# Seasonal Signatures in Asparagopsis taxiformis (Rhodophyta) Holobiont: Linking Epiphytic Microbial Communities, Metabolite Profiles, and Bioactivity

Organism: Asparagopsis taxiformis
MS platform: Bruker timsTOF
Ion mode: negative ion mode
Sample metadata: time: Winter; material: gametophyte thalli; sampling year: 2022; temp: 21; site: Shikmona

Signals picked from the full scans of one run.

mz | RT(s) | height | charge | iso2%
442.7141 | 396 | 3.5e3 | - | -
670.9569 | 396 | 1.6e3 | - | -
668.9592 | 396 | 1.6e3 | - | -
814.8812 | 397 | 2.2e3 | - | -
730.9248 | 397 | 1.8e3 | - | -
812.8489 | 399 | 3.5e3 | - | -
810.8498 | 399 | 3.5e3 | - | -
589.0320 | 399 | 3.4e3 | - | -
467.0898 | 399 | 2.6e3 | - | -
464.6172 | 399 | 2.2e3 | - | -
746.9549 | 400 | 3.3e3 | - | -
214.8354 | 400 | 3.2e3 | - | -
350.2348 | 400 | 2.8e3 | - | -
236.1054 | 400 | 1.8e3 | - | -
440.6807 | 402 | 3.2e3 | - | -
342.7623 | 402 | 2.9e3 | - | -
348.7557 | 402 | 2.5e3 | - | -
504.5945 | 402 | 2.5e3 | - | -
940.7589 | 402 | 2.2e3 | - | -
894.8120 | 402 | 2.1e3 | - | -
938.7627 | 404 | 2.3e3 | - | -
310.8780 | 404 | 1.6e3 | - | -
986.7476 | 405 | 3.3e3 | - | -
188.9052 | 405 | 2.7e3 | - | -
226.8308 | 405 | 1.9e3 | - | -
144.9649 | 405 | 1.6e3 | - | -
435.2785 | 406 | 1.7e3 | - | -
269.2126 | 406 | 1.4e3 | - | -
878.8174 | 407 | 2.5e3 | - | -
832.8289 | 408 | 3.0e3 | - | -
830.8322 | 408 | 2.5e3 | - | -
880.8167 | 410 | 2.3e3 | - | -
258.8439 | 410 | 2.3e3 | - | -
684.9495 | 410 | 1.4e3 | - | -
528.7343 | 411 | 2.6e3 | - | -
524.7384 | 411 | 2.4e3 | - | -
166.8978 | 411 | 1.4e3 | - | -
359.1867 | 413 | 2.2e3 | - | -
332.7286 | 413 | 1.9e3 | - | -
334.7263 | 413 | 1.5e3 | - | -
194.9065 | 413 | 1.3e3 | - | -
351.1615 | 414 | 1.6e3 | - | -
286.8392 | 415 | 2.6e3 | - | -
433.2596 | 415 | 2.4e3 | - | -
633.2140 | 415 | 2.0e3 | - | -
440.8608 | 415 | 1.8e3 | - | -
226.8307 | 415 | 1.6e3 | - | -
208.9083 | 415 | 1.3e3 | - | -
210.8875 | 415 | 1.3e3 | - | -
244.8750 | 415 | 1.1e3 | - | -
613.0305 | 419 | 2.8e3 | - | -
318.2193 | 419 | 2.7e3 | - | -
378.7891 | 419 | 2.2e3 | - | -
380.7146 | 419 | 2.1e3 | - | -
422.6691 | 419 | 2.1e3 | - | -
426.6655 | 419 | 2.0e3 | - | -
246.8981 | 419 | 1.2e3 | - | -
772.8866 | 420 | 1.6e3 | - | -
274.1821 | 421 | 2.8e3 | - | -
166.9574 | 421 | 1.2e3 | - | -
335.2235 | 422 | 1.9e3 | - | -
118.9272 | 422 | 1.4e3 | - | -
200.8383 | 425 | 1.8e3 | - | -
481.2575 | 425 | 1.4e3 | - | -
599.2496 | 426 | 3.4e3 | - | -
639.2415 | 426 | 2.2e3 | - | -
297.2440 | 426 | 2.1e3 | - | -
178.8443 | 427 | 3.2e3 | - | -
180.8423 | 427 | 3.1e3 | - | -
353.2010 | 427 | 2.8e3 | - | -
810.8367 | 427 | 1.5e3 | - | -
138.8753 | 428 | 1.8e3 | - | -
620.4881 | 430 | 3.0e3 | - | -
842.8412 | 430 | 2.4e3 | - | -
378.7471 | 430 | 2.3e3 | - | -
380.7446 | 430 | 2.3e3 | - | -
311.1869 | 432 | 3.0e3 | - | -
235.1337 | 432 | 2.9e3 | - | -
455.0472 | 432 | 2.6e3 | - | -
736.9104 | 432 | 2.2e3 | - | -
860.8507 | 433 | 1.8e3 | - | -
443.2083 | 434 | 3.0e3 | - | -
335.2227 | 435 | 2.3e3 | - | -
613.0521 | 435 | 1.8e3 | - | -
319.2312 | 435 | 1.8e3 | - | -
814.8558 | 436 | 1.5e3 | - | -
715.9328 | 437 | 2.5e3 | - | -
383.2442 | 440 | 2.5e3 | - | -
842.8720 | 440 | 1.4e3 | - | -
194.9062 | 440 | 1.4e3 | - | -
202.8357 | 441 | 3.0e3 | - | -
198.8395 | 441 | 2.7e3 | - | -
283.2281 | 443 | 2.3e3 | - | -
287.2233 | 443 | 1.7e3 | - | -
844.8730 | 443 | 1.5e3 | - | -
166.8976 | 443 | 1.4e3 | - | -
469.2811 | 445 | 1.7e3 | - | -
872.8516 | 445 | 1.4e3 | - | -
808.9356 | 445 | 1.2e3 | - | -
363.2189 | 446 | 2.7e3 | - | -
